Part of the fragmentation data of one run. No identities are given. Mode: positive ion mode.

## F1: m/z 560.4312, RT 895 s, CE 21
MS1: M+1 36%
peaks <- data.frame(mz = c(170.1542, 158.9642, 202.0899, 168.1264, 88.1120, 323.7417, 91.0491, 128.0289, 81.0600),
  intensity = c(999, 700, 582, 341, 329, 317, 305, 292, 274))

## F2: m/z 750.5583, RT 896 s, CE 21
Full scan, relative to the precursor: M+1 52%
peaks <- data.frame(mz = c(88.1120, 750.5582),
  intensity = c(999, 563))

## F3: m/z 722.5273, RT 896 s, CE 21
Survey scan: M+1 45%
peaks <- data.frame(mz = c(722.5271, 663.4536, 607.3909, 551.3284, 495.2656, 541.4296, 531.6450, 676.9708, 86.8827, 214.0584, 221.9542),
  intensity = c(999, 328, 275, 226, 85, 25, 25, 25, 25, 23, 23))

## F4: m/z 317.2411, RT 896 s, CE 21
peaks <- data.frame(mz = c(102.1277, 291.1709, 53.8934, 197.7731, 128.8364),
  intensity = c(999, 82, 79, 75, 75))

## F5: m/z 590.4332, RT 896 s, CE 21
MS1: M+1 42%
peaks <- data.frame(mz = c(102.1277, 590.4323, 564.2332, 126.0696, 170.1161, 374.4616, 322.2642),
  intensity = c(999, 284, 159, 145, 137, 135, 132))

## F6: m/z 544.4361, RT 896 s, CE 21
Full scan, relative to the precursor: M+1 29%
peaks <- data.frame(mz = c(158.9643, 102.1279, 270.8698, 74.9507, 61.0540, 505.6996, 371.1649, 167.9931, 475.0324, 155.8770, 69.0369, 444.8676, 467.4541),
  intensity = c(999, 741, 651, 637, 620, 615, 595, 592, 565, 562, 555, 548, 529))

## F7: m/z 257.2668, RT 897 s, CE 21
peaks <- data.frame(mz = c(257.2668, 203.0851, 195.0124, 196.0052, 174.1058, 205.2634, 114.8748, 135.1266, 79.9511, 170.2151, 53.0606),
  intensity = c(999, 28, 26, 12, 9, 9, 8, 8, 8, 8, 8))

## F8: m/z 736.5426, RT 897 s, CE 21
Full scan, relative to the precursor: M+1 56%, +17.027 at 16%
peaks <- data.frame(mz = c(736.5423, 607.3889, 663.4534, 551.3268, 495.2646, 82.9362, 520.0153, 121.8796, 300.9566, 340.9624, 114.8763),
  intensity = c(999, 149, 135, 109, 55, 32, 30, 29, 28, 26, 26))

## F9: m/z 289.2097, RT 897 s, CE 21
peaks <- data.frame(mz = c(88.1121, 155.8486, 257.7899, 75.9011, 59.9905, 163.1362, 73.8957),
  intensity = c(999, 130, 125, 123, 121, 113, 110))

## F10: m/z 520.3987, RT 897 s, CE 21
peaks <- data.frame(mz = c(102.1279, 136.0060, 369.7726, 495.1678, 477.7844, 114.9065, 181.0040, 381.9589),
  intensity = c(999, 542, 515, 508, 477, 476, 459, 452))

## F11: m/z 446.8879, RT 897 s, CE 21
peaks <- data.frame(mz = c(174.9380, 149.0231, 164.0612, 63.9143),
  intensity = c(999, 418, 327, 266))

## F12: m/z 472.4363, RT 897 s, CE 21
peaks <- data.frame(mz = c(102.1278, 414.2709, 204.9855, 80.0086, 165.9761, 408.8307, 169.9917, 299.0720, 244.2818, 157.1465, 302.0027),
  intensity = c(999, 514, 349, 333, 328, 327, 327, 324, 317, 304, 302))

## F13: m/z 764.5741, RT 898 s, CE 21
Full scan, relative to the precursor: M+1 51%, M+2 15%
peaks <- data.frame(mz = c(102.1276, 764.5735),
  intensity = c(999, 386))

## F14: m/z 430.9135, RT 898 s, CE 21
peaks <- data.frame(mz = c(158.9641, 203.0853, 430.9158, 64.9775, 60.0809, 72.0577, 57.9137, 410.0740, 117.9690, 96.0596),
  intensity = c(999, 154, 143, 116, 108, 33, 33, 32, 31, 29))

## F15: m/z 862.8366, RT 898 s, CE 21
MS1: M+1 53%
peaks <- data.frame(mz = c(369.3517, 200.2010, 862.8466, 741.9866, 763.5836, 566.6495, 627.9834, 510.8774, 334.6858, 144.0444, 237.1354, 354.2220, 211.0368),
  intensity = c(999, 754, 338, 114, 110, 110, 108, 108, 106, 104, 103, 98, 97))

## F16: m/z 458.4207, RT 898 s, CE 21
peaks <- data.frame(mz = c(267.2670, 74.0034, 59.9404, 50.0181, 315.3088, 88.1120, 323.7527, 393.7852, 113.8950, 184.1751),
  intensity = c(999, 979, 977, 974, 941, 931, 851, 850, 808, 770))

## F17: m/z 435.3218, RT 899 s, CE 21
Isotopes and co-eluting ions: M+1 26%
peaks <- data.frame(mz = c(435.3253, 390.6505, 61.9529, 381.8151, 70.9140, 387.7061, 368.2971),
  intensity = c(999, 267, 264, 243, 240, 239, 227))

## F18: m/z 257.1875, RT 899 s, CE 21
peaks <- data.frame(mz = c(257.1876, 195.0129, 196.0053, 125.1074, 79.9573, 103.8987),
  intensity = c(999, 31, 12, 12, 10, 9))

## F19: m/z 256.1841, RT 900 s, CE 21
peaks <- data.frame(mz = c(256.1841, 194.0093, 125.1073, 88.0756),
  intensity = c(999, 51, 8, 6))

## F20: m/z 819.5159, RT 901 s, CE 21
peaks <- data.frame(mz = c(462.1147, 664.7294, 160.1778, 156.1747, 429.2420, 112.0498, 386.9454, 777.2928),
  intensity = c(999, 953, 876, 870, 825, 779, 776, 766))

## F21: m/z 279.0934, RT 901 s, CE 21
peaks <- data.frame(mz = c(149.0233, 167.0340, 279.0931, 71.0855, 57.0699),
  intensity = c(999, 397, 166, 73, 49))

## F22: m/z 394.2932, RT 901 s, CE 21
peaks <- data.frame(mz = c(202.0896, 394.2986, 209.1170, 149.0236, 151.0299, 293.7407, 183.2285, 77.8811, 295.8594, 364.6939, 248.9032),
  intensity = c(999, 793, 716, 712, 646, 621, 603, 584, 538, 532, 474))

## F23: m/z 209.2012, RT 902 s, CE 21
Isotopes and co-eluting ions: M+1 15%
peaks <- data.frame(mz = c(209.2011, 149.0232, 167.0338),
  intensity = c(999, 42, 7))

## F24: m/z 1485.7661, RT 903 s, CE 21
peaks <- data.frame(mz = c(1189.0944, 185.1667, 558.2650, 212.9537),
  intensity = c(999, 993, 986, 961))

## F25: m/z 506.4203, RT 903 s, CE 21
peaks <- data.frame(mz = c(202.0897, 116.1068, 142.9419, 437.5269, 427.4224, 441.6569, 431.2028, 117.0989, 298.1884, 462.6956),
  intensity = c(999, 921, 593, 586, 569, 532, 523, 515, 503, 497))

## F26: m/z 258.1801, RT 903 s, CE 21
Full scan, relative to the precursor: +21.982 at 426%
peaks <- data.frame(mz = c(258.1788, 196.0053, 202.0897, 200.9939, 53.9971, 178.8207),
  intensity = c(999, 103, 65, 37, 34, 32))

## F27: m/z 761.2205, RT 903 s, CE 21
peaks <- data.frame(mz = c(761.2191, 184.0732, 299.0613, 415.0389, 158.9642, 281.0525, 80.9480, 417.0365, 258.7608),
  intensity = c(999, 514, 172, 121, 114, 110, 103, 94, 82))

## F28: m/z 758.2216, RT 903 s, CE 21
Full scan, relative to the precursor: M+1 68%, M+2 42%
peaks <- data.frame(mz = c(758.2216, 299.0615, 281.0512, 359.0285, 355.0711, 415.0362, 221.0844, 503.1060, 429.0901, 239.0948, 341.0181, 149.0449, 225.0428, 82.0007, 243.9659, 102.1277, 178.8502, 171.9798, 505.1781, 270.3068, 587.5913),
  intensity = c(999, 298, 181, 158, 134, 123, 103, 103, 98, 90, 85, 82, 38, 32, 31, 30, 29, 29, 27, 26, 26))

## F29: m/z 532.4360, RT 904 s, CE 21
peaks <- data.frame(mz = c(142.1225, 56.6743, 233.3842, 235.7638, 227.7244, 59.6470),
  intensity = c(999, 265, 251, 228, 218, 209))

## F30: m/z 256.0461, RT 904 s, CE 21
peaks <- data.frame(mz = c(256.0460, 194.0092, 125.1072),
  intensity = c(999, 602, 71))

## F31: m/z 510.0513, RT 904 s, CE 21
peaks <- data.frame(mz = c(102.1276, 202.0899, 206.0510, 109.8627, 410.2944, 349.1890, 58.9171, 219.0096),
  intensity = c(999, 985, 743, 681, 633, 619, 600, 596))

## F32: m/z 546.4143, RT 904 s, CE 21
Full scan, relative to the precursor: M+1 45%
peaks <- data.frame(mz = c(156.1383, 492.3404, 69.9550, 260.1951, 189.1064, 334.7696),
  intensity = c(999, 379, 365, 356, 323, 312))

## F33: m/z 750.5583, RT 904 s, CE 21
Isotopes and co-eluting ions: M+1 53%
peaks <- data.frame(mz = c(88.1120, 750.5582),
  intensity = c(999, 539))

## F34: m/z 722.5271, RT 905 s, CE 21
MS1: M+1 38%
peaks <- data.frame(mz = c(722.5269, 663.4538, 607.3915, 551.3275, 495.2652, 205.8533, 133.9785, 299.1524, 88.0232, 589.7404, 170.1706, 267.7071, 103.1392, 97.9342),
  intensity = c(999, 384, 234, 224, 106, 27, 26, 25, 23, 23, 22, 22, 22, 22))

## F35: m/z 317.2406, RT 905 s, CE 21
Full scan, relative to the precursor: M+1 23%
peaks <- data.frame(mz = c(102.1277, 202.8806, 298.6721),
  intensity = c(999, 80, 75))

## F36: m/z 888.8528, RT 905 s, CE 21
peaks <- data.frame(mz = c(369.3514, 783.8892, 106.1131, 814.0906, 238.0704, 764.1049, 101.8667, 585.6646, 144.0135),
  intensity = c(999, 403, 355, 354, 342, 337, 329, 316, 299))

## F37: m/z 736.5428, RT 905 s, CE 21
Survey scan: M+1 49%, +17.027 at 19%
peaks <- data.frame(mz = c(736.5422, 607.3930, 663.4536, 551.3278, 665.4351, 140.8293, 495.2644, 579.1290, 85.0731, 464.1554, 482.1979, 615.8528, 283.9522, 415.9735, 96.1278, 248.0943),
  intensity = c(999, 138, 129, 65, 33, 29, 28, 28, 28, 27, 27, 27, 26, 26, 25, 22))

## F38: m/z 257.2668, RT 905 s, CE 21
peaks <- data.frame(mz = c(257.2668, 195.0125, 196.0046, 194.0094, 223.8920, 97.1022, 100.9565, 130.0665),
  intensity = c(999, 22, 14, 11, 9, 9, 8, 8))

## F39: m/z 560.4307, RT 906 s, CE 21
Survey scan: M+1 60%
peaks <- data.frame(mz = c(158.9640, 170.1540, 518.4499, 502.3625, 74.9911),
  intensity = c(999, 792, 478, 436, 420))

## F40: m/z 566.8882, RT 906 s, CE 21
peaks <- data.frame(mz = c(203.0850, 158.9643, 328.3413, 430.9134, 327.3375, 300.3085, 299.3062, 311.3134, 283.2834, 310.3298, 282.2788, 264.2954, 281.2951, 125.1557, 352.4235, 150.1653, 279.7818, 449.7516, 147.0650, 332.3365, 152.1382),
  intensity = c(999, 626, 534, 441, 426, 405, 394, 371, 289, 244, 242, 203, 203, 203, 187, 187, 183, 180, 177, 174, 167))

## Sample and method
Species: Homo sapiens; human cytomegalovirus
MS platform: Thermo Orbitrap Exploris 240
Time: 72 hours post infection
Material: cultured primary fibroblast cells
Treatment: HCMV infection with vehicle (water)
Method: positive mode, reversed phase C18
Strain: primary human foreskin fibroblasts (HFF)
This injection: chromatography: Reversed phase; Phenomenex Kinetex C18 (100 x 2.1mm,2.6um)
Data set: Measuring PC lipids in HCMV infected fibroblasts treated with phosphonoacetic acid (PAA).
